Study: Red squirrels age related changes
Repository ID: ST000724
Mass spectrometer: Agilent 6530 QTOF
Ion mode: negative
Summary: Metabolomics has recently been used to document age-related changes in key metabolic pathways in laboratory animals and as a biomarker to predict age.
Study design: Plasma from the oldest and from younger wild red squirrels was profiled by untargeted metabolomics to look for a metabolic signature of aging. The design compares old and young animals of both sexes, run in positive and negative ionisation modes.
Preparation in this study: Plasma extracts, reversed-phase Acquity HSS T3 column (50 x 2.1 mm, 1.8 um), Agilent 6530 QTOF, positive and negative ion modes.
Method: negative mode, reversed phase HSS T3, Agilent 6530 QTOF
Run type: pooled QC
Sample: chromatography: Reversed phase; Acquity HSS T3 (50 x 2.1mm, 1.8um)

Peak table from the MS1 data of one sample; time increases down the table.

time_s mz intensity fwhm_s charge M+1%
32 514.892 7.1e3 3 - -
32 446.906 6.1e3 4 1 13
32 838.853 5.9e3 2 - -
32 650.867 5.7e3 3 - -
32 718.852 5.4e3 3 - -
32 786.843 4.8e3 2 - -
32 906.840 3.8e3 2 - -
32 854.828 3.6e3 2 - -
32 417.048 2.8e3 3 - -
32 703.880 2.7e3 2 - -
32 199.069 2.2e3 4 - -
32 349.061 2.0e3 3 - -
32 630.883 1.9e3 2 - -
32 562.897 1.8e3 2 - -
32 748.873 1.8e3 2 - -
32 145.097 1.6e3 5 - -
32 788.842 1.3e3 2 - -
33 876.826 7.8e3 2 - -
33 917.838 3.8e3 2 - -
33 688.997 3.4e3 2 - -
33 891.831 3.4e3 2 - -
33 621.010 3.2e3 2 - -
33 606.993 2.8e3 2 - -
33 485.036 2.8e3 2 - -
33 993.816 2.8e3 2 - -
33 756.984 2.7e3 2 - -
33 553.023 2.7e3 3 - -
33 674.979 2.6e3 2 - -
33 755.857 2.5e3 2 - -
33 884.347 2.3e3 2 - -
33 742.965 2.3e3 2 - -
33 539.006 2.2e3 2 - -
33 471.019 2.2e3 2 - -
33 403.031 2.1e3 3 - -
33 742.850 1.9e3 2 - -
33 810.950 1.9e3 2 - -
33 918.344 1.8e3 2 - -
33 690.879 9.7e3 2 - -
33 834.842 8.5e3 2 - -
33 400.909 7.7e3 3 - -
33 766.854 7.6e3 2 - -
33 902.829 7.4e3 2 - -
33 970.817 7.2e3 2 - -
33 332.921 6.1e3 3 - -
33 895.342 4.9e3 2 - -
33 264.934 3.9e3 3 - -
33 835.341 2.4e3 2 - -
33 538.887 1.9e3 3 - -
33 606.874 1.7e3 4 - -
33 674.860 1.7e3 3 - -
34 128.959 1.6e3 3 - -
35 414.804 9.2e3 2 - -
35 472.763 9.1e3 2 - -
35 598.709 8.3e3 2 - -
35 540.751 8.0e3 2 - -
35 412.806 6.5e3 2 - -
35 600.706 6.1e3 2 - -
35 172.941 5.5e3 2 - -
35 470.766 5.4e3 2 - -
35 474.761 5.1e3 2 - -
35 542.748 5.1e3 2 - -
35 358.844 4.6e3 2 - -
35 538.752 4.5e3 2 - -
35 416.803 4.1e3 2 - -
35 488.739 2.7e3 2 - -
35 590.678 7.2e3 2 - -
35 588.679 6.6e3 2 - -
35 530.722 6.6e3 2 - -
35 404.776 6.2e3 2 - -
35 348.814 6.0e3 2 - -
35 532.719 5.2e3 2 - -
35 406.773 4.5e3 2 - -
35 402.778 4.2e3 2 - -
36 338.786 8.3e3 3 - -
36 462.735 7.9e3 2 - -
36 454.703 6.8e3 3 - -
36 96.922 6.8e3 5 - -
36 394.747 5.6e3 3 - -
36 464.732 5.6e3 2 - -
36 396.744 4.5e3 3 - -
36 143.035 6.0e3 3 - -
37 203.020 9.4e3 4 - -
37 118.051 9.3e3 4 - -
37 124.007 8.8e3 4 - -
37 388.711 7.6e3 4 - -
37 564.587 7.2e3 4 - -
37 330.754 7.0e3 4 - -
37 382.721 6.3e3 4 - -
37 284.775 4.8e3 4 - -
37 214.837 3.0e3 5 - -
37 286.772 2.6e3 6 - -
37 344.730 2.6e3 4 - -
37 376.899 1.8e3 4 - -
37 274.792 1.7e3 4 - -
39 292.072 9.6e3 5 - -
39 165.040 7.9e3 5 - -
39 210.065 7.2e3 4 - -
39 152.048 5.0e3 3 - -
39 350.029 4.1e3 3 - -
39 108.902 2.0e3 4 - -
